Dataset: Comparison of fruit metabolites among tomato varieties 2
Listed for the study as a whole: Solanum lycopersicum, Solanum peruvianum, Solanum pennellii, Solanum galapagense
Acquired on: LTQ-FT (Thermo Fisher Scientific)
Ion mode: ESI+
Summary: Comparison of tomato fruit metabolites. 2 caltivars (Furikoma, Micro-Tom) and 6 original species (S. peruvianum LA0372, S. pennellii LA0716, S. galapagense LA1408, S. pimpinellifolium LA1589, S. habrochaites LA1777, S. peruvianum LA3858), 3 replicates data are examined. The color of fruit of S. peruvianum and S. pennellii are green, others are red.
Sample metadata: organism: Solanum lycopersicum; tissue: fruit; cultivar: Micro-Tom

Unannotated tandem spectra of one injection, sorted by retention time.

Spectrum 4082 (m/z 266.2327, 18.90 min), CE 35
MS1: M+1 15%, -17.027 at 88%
119.110 = 12,
138.069 = 6,
162.185 = 4,
166.053 = 16,
167.144 = 12,
195.143 = 15,
202.067 = 68,
203.031 = 9,
222.263 = 7,
223.131 = 6,
237.970 = 100,
248.088 = 14,
249.174 = 10,
257.956 = 17

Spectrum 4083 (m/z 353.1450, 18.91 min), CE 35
127.006 = 7,
145.095 = 7,
155.144 = 11,
191.112 = 11,
231.942 = 8,
275.872 = 11,
279.217 = 15,
290.082 = 7,
307.197 = 33,
308.059 = 100,
309.324 = 13,
317.379 = 7,
335.177 = 49,
344.350 = 14

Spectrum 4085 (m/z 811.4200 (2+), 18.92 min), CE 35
665.880 = 6,
666.533 = 14,
680.249 = 44,
680.934 = 21,
722.888 = 18,
736.773 = 100,
737.553 = 30,
788.482 = 23,
793.677 = 13,
1066.544 = 9,
1164.479 = 9,
1165.558 = 20,
1166.619 = 5,
1222.590 = 8

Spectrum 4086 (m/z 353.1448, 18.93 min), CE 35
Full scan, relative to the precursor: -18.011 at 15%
191.098 = 8,
199.160 = 3,
265.192 = 5,
279.195 = 9,
293.308 = 3,
295.281 = 6,
297.324 = 4,
306.771 = 6,
307.995 = 86,
319.662 = 8,
335.257 = 100,
336.749 = 5,
339.088 = 3,
344.235 = 5

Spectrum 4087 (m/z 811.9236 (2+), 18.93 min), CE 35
666.789 = 11,
680.705 = 40,
681.432 = 7,
723.213 = 12,
737.203 = 100,
738.019 = 15,
788.830 = 15,
789.453 = 6,
793.936 = 7,
794.539 = 6,
1066.622 = 6,
1165.611 = 9,
1166.552 = 12,
1223.477 = 6

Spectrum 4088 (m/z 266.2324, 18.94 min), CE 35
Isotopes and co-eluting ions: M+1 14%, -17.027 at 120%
119.066 = 5,
167.119 = 5,
174.042 = 8,
195.185 = 11,
201.999 = 44,
223.149 = 3,
237.960 = 100,
238.955 = 4,
248.175 = 10,
249.105 = 19,
256.885 = 4

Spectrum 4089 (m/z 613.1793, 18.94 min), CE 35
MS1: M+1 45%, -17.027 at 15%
289.192 = 35,
305.195 = 7,
367.213 = 7,
398.298 = 19,
399.368 = 20,
400.346 = 22,
415.083 = 7,
448.154 = 100,
449.001 = 13,
450.245 = 26,
451.182 = 59,
580.356 = 15,
594.234 = 18,
595.225 = 14

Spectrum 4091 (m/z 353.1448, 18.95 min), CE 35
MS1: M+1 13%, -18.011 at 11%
129.140 = 4,
191.065 = 33,
193.089 = 4,
196.178 = 9,
255.213 = 4,
265.284 = 11,
279.267 = 23,
282.297 = 4,
293.288 = 5,
300.215 = 5,
308.194 = 92,
331.986 = 6,
335.240 = 100,
343.897 = 11

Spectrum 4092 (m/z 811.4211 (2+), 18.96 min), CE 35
666.243 = 14,
680.243 = 54,
680.996 = 21,
722.807 = 10,
736.739 = 100,
737.490 = 37,
788.539 = 23,
793.288 = 6,
793.928 = 9,
1066.468 = 8,
1164.482 = 10,
1165.506 = 23,
1166.597 = 6,
1222.572 = 9

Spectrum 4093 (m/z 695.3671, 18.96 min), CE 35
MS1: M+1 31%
221.154 = 6,
222.135 = 67,
236.244 = 6,
293.210 = 100,
457.288 = 31,
474.352 = 39,
513.379 = 17,
531.304 = 44,
677.318 = 15,
678.318 = 45

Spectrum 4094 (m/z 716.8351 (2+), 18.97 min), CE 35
347.256 = 28,
413.123 = 33,
423.427 = 25,
553.291 = 25,
554.053 = 65,
588.597 = 64,
594.588 = 26,
618.237 = 30,
627.188 = 29,
667.301 = 24,
685.391 = 44,
696.563 = 24,
698.331 = 100,
765.360 = 47

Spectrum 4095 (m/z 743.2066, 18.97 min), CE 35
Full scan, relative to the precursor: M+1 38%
303.173 = 100,
435.106 = 10,
449.330 = 3,
465.071 = 13,
477.153 = 5,
550.861 = 4,
551.544 = 4,
579.145 = 4,
580.978 = 8,
597.051 = 17,
610.477 = 4,
611.100 = 17,
693.950 = 5,
725.401 = 5

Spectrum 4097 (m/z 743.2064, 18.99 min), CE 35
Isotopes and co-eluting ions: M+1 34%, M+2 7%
303.101 = 100,
435.183 = 9,
448.917 = 4,
465.045 = 15,
580.872 = 4,
596.375 = 4,
597.072 = 11,
610.995 = 16

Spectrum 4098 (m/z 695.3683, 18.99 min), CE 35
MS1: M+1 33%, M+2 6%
222.100 = 73,
236.124 = 4,
293.234 = 100,
457.236 = 30,
474.296 = 48,
513.360 = 15,
531.296 = 48,
677.397 = 18,
678.332 = 44

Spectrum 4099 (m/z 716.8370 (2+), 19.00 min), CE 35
242.013 = 23,
250.006 = 23,
294.206 = 22,
392.435 = 100,
398.826 = 29,
467.000 = 34,
552.212 = 42,
553.482 = 26,
558.333 = 20,
577.257 = 39,
653.881 = 32,
682.158 = 54,
834.054 = 25,
954.518 = 25

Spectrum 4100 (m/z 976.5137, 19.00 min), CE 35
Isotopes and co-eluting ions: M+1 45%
574.378 = 9,
592.436 = 18,
634.409 = 3,
652.400 = 4,
754.423 = 11,
916.385 = 100

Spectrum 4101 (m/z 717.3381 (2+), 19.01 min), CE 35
385.302 = 18,
399.499 = 25,
451.002 = 25,
551.313 = 33,
554.465 = 20,
569.432 = 17,
631.370 = 14,
639.760 = 21,
673.247 = 18,
681.225 = 22,
692.302 = 23,
699.143 = 100,
872.287 = 14,
879.460 = 19

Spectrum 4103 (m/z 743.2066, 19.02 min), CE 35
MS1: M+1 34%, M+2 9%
303.127 = 100,
345.133 = 7,
369.205 = 3,
435.005 = 18,
448.990 = 4,
465.093 = 15,
477.174 = 4,
489.088 = 4,
507.063 = 4,
579.012 = 6,
596.949 = 15,
607.285 = 4,
610.996 = 30,
725.081 = 7

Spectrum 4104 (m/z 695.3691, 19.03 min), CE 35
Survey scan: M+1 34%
222.154 = 67,
236.169 = 5,
293.212 = 100,
457.266 = 31,
474.246 = 58,
513.411 = 16,
531.357 = 47,
677.380 = 14,
678.371 = 40

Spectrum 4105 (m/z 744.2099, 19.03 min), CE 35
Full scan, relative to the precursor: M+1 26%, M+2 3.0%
303.196 = 100,
304.218 = 25,
435.047 = 19,
465.060 = 23,
466.128 = 8,
579.004 = 8,
581.291 = 8,
596.993 = 33,
597.995 = 10,
610.972 = 27,
611.954 = 8,
677.572 = 6,
678.283 = 7,
725.146 = 14

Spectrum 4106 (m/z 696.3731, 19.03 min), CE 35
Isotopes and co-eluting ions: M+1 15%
222.178 = 87,
223.122 = 39,
236.254 = 6,
293.191 = 100,
294.218 = 66,
457.174 = 12,
458.291 = 30,
474.267 = 23,
475.291 = 54,
514.446 = 20,
531.331 = 20,
532.292 = 61,
678.416 = 28,
679.345 = 67

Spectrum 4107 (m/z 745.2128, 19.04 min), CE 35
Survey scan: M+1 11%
303.171 = 59,
304.212 = 100,
358.358 = 50,
406.708 = 33,
435.223 = 52,
518.173 = 32,
529.247 = 46,
585.298 = 37,
598.443 = 64,
611.212 = 33,
613.010 = 90,
640.954 = 36,
701.554 = 70,
727.365 = 39

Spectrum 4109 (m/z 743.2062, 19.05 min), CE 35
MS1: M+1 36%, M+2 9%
303.086 = 100,
345.098 = 3,
435.147 = 10,
448.828 = 4,
465.095 = 15,
579.126 = 4,
597.104 = 11,
610.927 = 18

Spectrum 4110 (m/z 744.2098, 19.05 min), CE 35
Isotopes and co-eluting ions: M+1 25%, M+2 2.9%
303.194 = 100,
304.171 = 8,
345.141 = 8,
435.082 = 16,
448.975 = 11,
465.232 = 21,
489.137 = 11,
580.915 = 8,
593.157 = 8,
596.965 = 32,
598.009 = 7,
610.472 = 10,
611.098 = 23,
725.053 = 19

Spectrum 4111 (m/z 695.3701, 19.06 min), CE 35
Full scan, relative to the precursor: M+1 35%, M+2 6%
221.172 = 8,
222.209 = 74,
236.164 = 5,
293.192 = 100,
457.276 = 37,
474.298 = 49,
513.419 = 13,
531.324 = 53,
677.387 = 16,
678.396 = 48

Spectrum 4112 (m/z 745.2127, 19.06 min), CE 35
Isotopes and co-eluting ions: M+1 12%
303.283 = 39,
304.105 = 100,
352.316 = 21,
359.033 = 52,
367.097 = 18,
435.531 = 30,
451.345 = 16,
464.846 = 18,
571.276 = 20,
597.191 = 36,
612.887 = 34,
625.727 = 40,
657.468 = 51,
727.346 = 59

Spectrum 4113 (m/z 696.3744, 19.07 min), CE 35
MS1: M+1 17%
221.173 = 9,
222.128 = 91,
223.173 = 38,
293.157 = 100,
294.244 = 60,
457.164 = 20,
458.311 = 31,
474.297 = 34,
475.415 = 53,
514.433 = 20,
531.293 = 23,
532.312 = 66,
678.335 = 21,
679.367 = 71

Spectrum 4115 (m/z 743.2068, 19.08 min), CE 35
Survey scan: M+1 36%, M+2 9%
303.176 = 100,
345.166 = 3,
435.107 = 13,
449.114 = 8,
465.088 = 24,
477.077 = 5,
579.180 = 6,
596.977 = 22,
610.976 = 22,
623.147 = 5

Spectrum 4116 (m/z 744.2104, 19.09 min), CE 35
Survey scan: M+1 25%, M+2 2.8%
303.088 = 100,
304.131 = 67,
435.165 = 13,
436.201 = 20,
465.339 = 9,
466.091 = 16,
580.203 = 8,
581.950 = 9,
596.845 = 16,
598.117 = 23,
610.979 = 13,
612.133 = 18,
677.995 = 13,
726.098 = 14

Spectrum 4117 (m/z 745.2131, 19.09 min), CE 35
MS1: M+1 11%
257.205 = 34,
303.112 = 100,
304.207 = 64,
305.033 = 27,
326.320 = 24,
464.941 = 47,
467.232 = 38,
565.038 = 27,
574.655 = 29,
599.100 = 59,
612.885 = 47,
678.750 = 75,
693.884 = 31,
727.218 = 47

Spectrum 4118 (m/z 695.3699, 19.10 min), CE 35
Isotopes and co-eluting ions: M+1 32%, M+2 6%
222.162 = 70,
236.276 = 4,
293.200 = 100,
457.155 = 30,
474.287 = 47,
513.310 = 16,
531.293 = 47,
677.333 = 16,
678.318 = 34,
679.327 = 3

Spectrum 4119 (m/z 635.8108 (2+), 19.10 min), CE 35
221.188 = 100,
387.306 = 45,
397.365 = 45,
415.083 = 46,
423.187 = 62,
473.402 = 32,
474.360 = 76,
554.133 = 43,
575.448 = 35,
581.202 = 33,
591.375 = 37,
617.259 = 82,
618.442 = 37,
750.884 = 30

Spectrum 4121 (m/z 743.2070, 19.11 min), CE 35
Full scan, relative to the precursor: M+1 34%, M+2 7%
303.188 = 100,
435.189 = 13,
448.797 = 6,
465.032 = 17,
579.041 = 4,
581.172 = 4,
596.989 = 15,
610.932 = 22

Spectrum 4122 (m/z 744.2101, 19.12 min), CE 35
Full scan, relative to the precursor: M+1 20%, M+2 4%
303.080 = 81,
304.164 = 100,
378.933 = 13,
436.099 = 23,
464.957 = 11,
515.740 = 20,
581.932 = 16,
596.987 = 52,
598.133 = 16,
611.970 = 35,
662.734 = 15,
677.724 = 61,
678.373 = 39,
725.900 = 12

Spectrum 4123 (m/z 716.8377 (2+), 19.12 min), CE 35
276.518 = 31,
387.854 = 61,
443.148 = 34,
444.199 = 29,
527.376 = 24,
537.570 = 34,
554.148 = 100,
632.922 = 40,
639.270 = 32,
640.417 = 32,
698.278 = 77,
699.359 = 38,
835.101 = 22,
933.169 = 44

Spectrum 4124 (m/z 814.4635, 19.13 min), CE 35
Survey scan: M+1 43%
412.422 = 7,
430.378 = 12,
490.277 = 4,
574.509 = 4,
592.469 = 12,
634.409 = 23,
652.406 = 3,
754.347 = 100

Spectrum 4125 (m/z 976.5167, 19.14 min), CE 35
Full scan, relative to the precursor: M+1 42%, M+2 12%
574.398 = 11,
592.383 = 16,
634.350 = 3,
652.492 = 4,
754.426 = 12,
916.386 = 100

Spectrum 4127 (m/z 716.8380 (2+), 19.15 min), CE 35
271.341 = 28,
346.014 = 33,
357.053 = 22,
470.215 = 22,
507.737 = 35,
551.282 = 21,
554.273 = 33,
575.348 = 26,
656.305 = 28,
663.572 = 34,
680.149 = 30,
698.159 = 100,
701.586 = 75,
975.365 = 36

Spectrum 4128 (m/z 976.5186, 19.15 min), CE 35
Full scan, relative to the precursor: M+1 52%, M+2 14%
574.477 = 10,
592.467 = 18,
634.447 = 4,
652.354 = 5,
754.374 = 13,
916.367 = 100,
958.563 = 3

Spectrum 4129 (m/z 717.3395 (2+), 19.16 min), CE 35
375.542 = 24,
420.387 = 17,
444.599 = 23,
465.181 = 23,
542.244 = 25,
553.558 = 100,
558.604 = 32,
574.707 = 20,
588.235 = 45,
601.203 = 20,
618.408 = 39,
644.049 = 37,
681.605 = 18,
699.225 = 17

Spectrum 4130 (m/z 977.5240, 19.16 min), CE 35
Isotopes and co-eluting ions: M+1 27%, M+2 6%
574.384 = 11,
575.345 = 4,
592.449 = 17,
593.446 = 6,
634.389 = 3,
652.365 = 6,
754.451 = 12,
755.541 = 5,
916.487 = 100,
917.420 = 44

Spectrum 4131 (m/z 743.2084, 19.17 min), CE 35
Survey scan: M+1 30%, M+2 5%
303.044 = 100,
435.001 = 25,
449.118 = 13,
464.813 = 14,
489.057 = 8,
579.129 = 11,
581.312 = 8,
597.137 = 21,
607.276 = 7,
611.005 = 18,
656.639 = 9,
676.596 = 9,
724.398 = 12,
725.200 = 8

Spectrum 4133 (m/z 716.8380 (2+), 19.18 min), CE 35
423.401 = 42,
450.339 = 26,
468.506 = 43,
528.270 = 25,
575.271 = 29,
588.186 = 31,
607.064 = 31,
672.023 = 38,
690.500 = 35,
698.064 = 34,
700.470 = 100,
828.198 = 34,
836.287 = 52,
872.699 = 43

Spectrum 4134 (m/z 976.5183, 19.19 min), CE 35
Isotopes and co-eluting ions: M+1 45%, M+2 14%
574.392 = 10,
592.400 = 17,
634.398 = 3,
652.458 = 5,
754.477 = 12,
916.357 = 100

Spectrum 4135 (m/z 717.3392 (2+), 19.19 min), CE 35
207.298 = 25,
259.427 = 36,
625.128 = 33,
687.528 = 31,
688.338 = 40,
689.570 = 24,
694.199 = 36,
699.351 = 100,
700.098 = 29,
847.481 = 35,
913.850 = 24,
984.722 = 28,
1013.959 = 61,
1300.826 = 28

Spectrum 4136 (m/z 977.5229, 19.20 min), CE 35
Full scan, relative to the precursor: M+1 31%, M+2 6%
574.386 = 10,
575.363 = 7,
592.462 = 14,
593.493 = 11,
652.377 = 4,
653.437 = 4,
754.470 = 8,
755.498 = 10,
916.441 = 70,
917.414 = 100

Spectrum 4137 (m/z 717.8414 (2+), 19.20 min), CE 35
373.179 = 60,
451.375 = 49,
541.140 = 53,
555.240 = 66,
585.960 = 67,
664.090 = 52,
681.273 = 83,
686.287 = 51,
687.698 = 47,
688.722 = 64,
699.440 = 70,
813.375 = 49,
832.153 = 50,
1196.813 = 100

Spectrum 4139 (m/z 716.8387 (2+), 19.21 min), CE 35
251.794 = 36,
536.492 = 43,
541.779 = 27,
555.073 = 62,
587.160 = 68,
633.814 = 38,
647.148 = 54,
655.289 = 28,
673.202 = 45,
698.257 = 100,
699.306 = 42,
993.828 = 54,
1022.906 = 45,
1043.319 = 33

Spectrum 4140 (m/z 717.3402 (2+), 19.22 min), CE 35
345.189 = 51,
359.777 = 71,
526.987 = 35,
536.168 = 41,
543.908 = 55,
555.272 = 100,
588.165 = 82,
611.352 = 35,
623.994 = 35,
643.564 = 42,
668.106 = 55,
692.926 = 98,
698.699 = 63,
699.619 = 76

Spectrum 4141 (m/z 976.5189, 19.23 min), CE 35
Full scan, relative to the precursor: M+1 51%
574.337 = 10,
592.475 = 19,
634.304 = 3,
652.407 = 5,
754.397 = 12,
916.424 = 100,
958.377 = 3

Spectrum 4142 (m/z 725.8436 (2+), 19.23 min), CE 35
383.264 = 14,
463.096 = 19,
485.215 = 15,
543.456 = 31,
544.184 = 16,
545.115 = 28,
555.236 = 32,
563.241 = 29,
604.677 = 18,
650.647 = 15,
707.389 = 100,
708.299 = 43,
837.555 = 30,
906.229 = 16

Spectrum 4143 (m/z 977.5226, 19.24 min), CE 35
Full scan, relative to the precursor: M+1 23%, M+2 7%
545.320 = 3,
574.449 = 9,
575.420 = 6,
592.407 = 17,
593.405 = 14,
634.357 = 3,
652.404 = 5,
653.437 = 4,
754.395 = 8,
755.425 = 9,
815.518 = 3,
916.409 = 77,
917.429 = 100

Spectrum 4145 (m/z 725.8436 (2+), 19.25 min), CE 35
297.068 = 49,
515.043 = 47,
544.206 = 30,
562.904 = 68,
563.804 = 40,
628.498 = 22,
642.501 = 17,
644.652 = 18,
645.891 = 22,
663.143 = 100,
703.695 = 25,
707.325 = 44,
708.199 = 16,
896.969 = 31

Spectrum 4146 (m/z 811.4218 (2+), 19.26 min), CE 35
666.263 = 11,
680.308 = 43,
681.084 = 12,
722.767 = 11,
736.934 = 100,
737.855 = 9,
788.328 = 12,
788.975 = 7,
793.694 = 8,
1066.508 = 4,
1164.505 = 6,
1165.551 = 16,
1166.448 = 5,
1222.528 = 7

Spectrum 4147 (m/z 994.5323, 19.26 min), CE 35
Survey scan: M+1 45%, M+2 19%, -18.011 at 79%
976.397 = 100

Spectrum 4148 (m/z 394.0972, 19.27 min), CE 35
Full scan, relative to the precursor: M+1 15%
122.068 = 4,
153.047 = 7,
273.137 = 100

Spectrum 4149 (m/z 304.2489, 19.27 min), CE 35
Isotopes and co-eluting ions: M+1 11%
224.317 = 5,
268.222 = 4,
286.286 = 100

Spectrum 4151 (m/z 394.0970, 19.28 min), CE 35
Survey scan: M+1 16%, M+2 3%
121.975 = 3,
153.044 = 7,
273.111 = 100

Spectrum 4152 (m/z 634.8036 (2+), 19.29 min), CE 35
221.146 = 94,
397.147 = 62,
415.288 = 32,
423.089 = 27,
469.141 = 28,
472.177 = 67,
473.204 = 87,
474.348 = 40,
505.214 = 27,
574.500 = 100,
590.183 = 27,
598.485 = 37,
616.185 = 95,
617.119 = 72

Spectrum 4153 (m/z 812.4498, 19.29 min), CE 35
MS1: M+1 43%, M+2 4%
572.341 = 8,
590.397 = 7,
632.277 = 4,
737.686 = 4,
752.390 = 100

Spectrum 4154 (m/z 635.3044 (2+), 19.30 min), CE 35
221.213 = 25,
236.418 = 10,
397.336 = 34,
415.383 = 34,
423.413 = 28,
454.815 = 31,
473.141 = 48,
474.271 = 23,
562.752 = 12,
575.351 = 10,
580.687 = 19,
591.265 = 10,
603.447 = 13,
617.041 = 100

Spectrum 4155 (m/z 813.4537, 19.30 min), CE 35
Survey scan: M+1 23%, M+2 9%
572.434 = 3,
573.484 = 7,
591.459 = 6,
633.351 = 5,
752.599 = 17,
753.392 = 100

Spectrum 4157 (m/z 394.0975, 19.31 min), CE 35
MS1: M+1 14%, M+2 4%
122.037 = 3,
153.003 = 7,
273.108 = 100

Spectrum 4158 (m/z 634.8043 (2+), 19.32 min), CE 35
221.174 = 42,
397.323 = 38,
415.283 = 52,
423.083 = 21,
472.450 = 30,
474.195 = 27,
487.162 = 18,
574.329 = 100,
590.130 = 18,
598.373 = 26,
603.331 = 28,
616.043 = 31,
616.869 = 51,
892.422 = 18

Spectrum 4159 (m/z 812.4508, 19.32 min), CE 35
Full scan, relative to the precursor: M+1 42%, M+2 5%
572.372 = 8,
590.398 = 8,
632.278 = 4,
752.375 = 100

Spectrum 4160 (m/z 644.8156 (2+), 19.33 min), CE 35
382.129 = 100,
436.215 = 46,
470.295 = 16,
494.295 = 10,
534.362 = 10,
543.226 = 18,
573.832 = 9,
584.333 = 11,
597.777 = 15,
613.420 = 9,
626.428 = 65,
627.326 = 21,
1268.594 = 14,
1270.182 = 14

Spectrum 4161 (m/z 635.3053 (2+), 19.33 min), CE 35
221.192 = 24,
397.243 = 38,
415.094 = 13,
462.407 = 15,
472.673 = 16,
474.333 = 16,
496.077 = 14,
575.354 = 100,
588.957 = 14,
596.233 = 17,
603.374 = 13,
614.733 = 13,
617.145 = 66,
893.359 = 17

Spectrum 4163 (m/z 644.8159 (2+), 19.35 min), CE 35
290.188 = 17,
433.355 = 25,
436.036 = 23,
437.227 = 20,
449.381 = 17,
479.472 = 24,
482.670 = 23,
483.281 = 16,
485.194 = 17,
599.279 = 22,
617.560 = 33,
626.297 = 100,
627.181 = 26,
1089.851 = 17

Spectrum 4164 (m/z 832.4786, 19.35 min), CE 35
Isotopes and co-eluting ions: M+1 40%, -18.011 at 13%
814.343 = 100

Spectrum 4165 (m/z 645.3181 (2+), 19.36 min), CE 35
377.036 = 4,
436.498 = 26,
437.487 = 18,
497.030 = 5,
511.275 = 5,
525.667 = 5,
534.798 = 59,
536.367 = 5,
564.671 = 49,
582.520 = 7,
608.882 = 5,
615.772 = 100,
653.920 = 7,
1041.416 = 5

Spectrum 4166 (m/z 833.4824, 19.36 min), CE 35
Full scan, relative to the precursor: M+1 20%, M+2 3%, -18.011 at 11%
610.716 = 3,
653.407 = 3,
654.848 = 4,
662.594 = 8,
741.952 = 3,
742.924 = 3,
755.370 = 5,
815.334 = 100

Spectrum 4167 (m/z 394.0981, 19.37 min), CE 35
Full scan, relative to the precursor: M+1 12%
122.135 = 3,
153.089 = 6,
273.125 = 100

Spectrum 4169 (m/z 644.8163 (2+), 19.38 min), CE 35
363.107 = 30,
382.795 = 22,
401.502 = 13,
416.880 = 21,
427.098 = 9,
436.401 = 58,
483.277 = 16,
490.325 = 16,
523.213 = 19,
586.170 = 16,
599.906 = 23,
626.374 = 100,
627.159 = 55,
814.417 = 21

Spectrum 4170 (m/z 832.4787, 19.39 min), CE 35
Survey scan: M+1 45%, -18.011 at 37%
814.346 = 100

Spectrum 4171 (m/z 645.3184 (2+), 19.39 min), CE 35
362.852 = 13,
382.180 = 18,
383.042 = 55,
416.989 = 13,
436.051 = 15,
437.044 = 100,
534.823 = 27,
564.589 = 13,
604.532 = 27,
615.840 = 59,
627.145 = 50,
814.450 = 19,
815.296 = 30,
1270.131 = 22

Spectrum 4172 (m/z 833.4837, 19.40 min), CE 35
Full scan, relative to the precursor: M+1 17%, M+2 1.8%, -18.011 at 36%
529.817 = 5,
647.477 = 5,
694.917 = 6,
754.641 = 5,
755.437 = 6,
773.655 = 6,
802.377 = 8,
815.336 = 100

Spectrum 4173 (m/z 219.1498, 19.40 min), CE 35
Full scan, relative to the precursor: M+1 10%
202.114 = 100

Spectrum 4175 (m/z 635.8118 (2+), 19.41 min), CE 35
220.999 = 43,
397.305 = 49,
415.341 = 23,
423.331 = 14,
473.649 = 28,
474.340 = 19,
507.677 = 14,
571.928 = 17,
575.556 = 56,
576.437 = 14,
591.375 = 35,
617.134 = 100,
618.372 = 37,
669.876 = 17

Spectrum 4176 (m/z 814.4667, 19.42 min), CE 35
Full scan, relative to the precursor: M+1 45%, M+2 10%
574.411 = 8,
592.446 = 8,
634.332 = 4,
754.396 = 100

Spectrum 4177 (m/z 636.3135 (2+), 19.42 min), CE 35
250.064 = 34,
291.244 = 22,
398.152 = 21,
429.600 = 31,
474.087 = 22,
475.112 = 24,
558.188 = 22,
575.386 = 33,
576.529 = 74,
582.342 = 34,
604.442 = 22,
617.377 = 28,
618.259 = 100,
624.999 = 40

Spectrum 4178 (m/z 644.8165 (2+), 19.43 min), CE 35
382.620 = 31,
393.719 = 20,
417.145 = 17,
433.317 = 29,
436.276 = 32,
437.244 = 25,
482.845 = 64,
563.864 = 15,
580.619 = 21,
626.221 = 97,
627.260 = 35,
774.091 = 23,
814.303 = 100,
815.016 = 41

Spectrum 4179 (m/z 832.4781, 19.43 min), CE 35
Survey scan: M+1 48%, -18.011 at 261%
670.178 = 4,
754.126 = 8,
771.153 = 4,
772.532 = 18,
814.300 = 100

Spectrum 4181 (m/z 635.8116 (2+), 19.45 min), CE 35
221.081 = 33,
395.218 = 27,
397.281 = 25,
415.279 = 35,
423.230 = 26,
473.196 = 27,
474.114 = 23,
553.864 = 20,
575.451 = 71,
576.350 = 16,
591.249 = 17,
617.179 = 100,
618.311 = 40,
765.194 = 21

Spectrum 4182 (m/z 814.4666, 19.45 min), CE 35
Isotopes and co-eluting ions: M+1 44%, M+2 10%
574.411 = 8,
592.399 = 8,
634.338 = 4,
754.377 = 100

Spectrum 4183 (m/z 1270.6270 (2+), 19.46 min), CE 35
592.335 = 5,
754.388 = 4,
1030.387 = 6,
1048.482 = 9,
1210.420 = 100,
1252.556 = 4

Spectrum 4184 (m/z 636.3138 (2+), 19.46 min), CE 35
348.350 = 24,
395.298 = 27,
413.234 = 22,
425.296 = 31,
456.316 = 24,
473.948 = 45,
570.118 = 24,
573.346 = 39,
576.395 = 94,
600.249 = 40,
617.747 = 47,
618.437 = 100,
757.970 = 47,
876.265 = 29

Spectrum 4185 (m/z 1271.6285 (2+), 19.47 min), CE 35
592.438 = 4,
1031.513 = 4,
1048.450 = 5,
1049.435 = 7,
1210.446 = 48,
1211.461 = 100,
1253.598 = 4

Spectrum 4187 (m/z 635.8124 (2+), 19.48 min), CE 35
221.166 = 9,
273.495 = 6,
394.997 = 7,
415.185 = 7,
423.128 = 8,
473.170 = 6,
474.294 = 25,
554.266 = 5,
574.405 = 7,
575.512 = 100,
576.557 = 9,
603.585 = 11,
617.294 = 10,
665.005 = 5

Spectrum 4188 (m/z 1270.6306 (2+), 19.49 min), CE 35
592.520 = 5,
754.524 = 3,
1030.512 = 5,
1048.441 = 9,
1210.482 = 100,
1252.497 = 3

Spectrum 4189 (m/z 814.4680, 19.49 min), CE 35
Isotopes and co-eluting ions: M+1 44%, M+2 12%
574.438 = 9,
592.477 = 7,
634.412 = 4,
754.406 = 100

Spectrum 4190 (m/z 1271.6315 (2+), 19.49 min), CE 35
1030.367 = 4,
1031.417 = 6,
1048.454 = 4,
1049.527 = 7,
1210.466 = 42,
1211.501 = 100,
1253.684 = 4
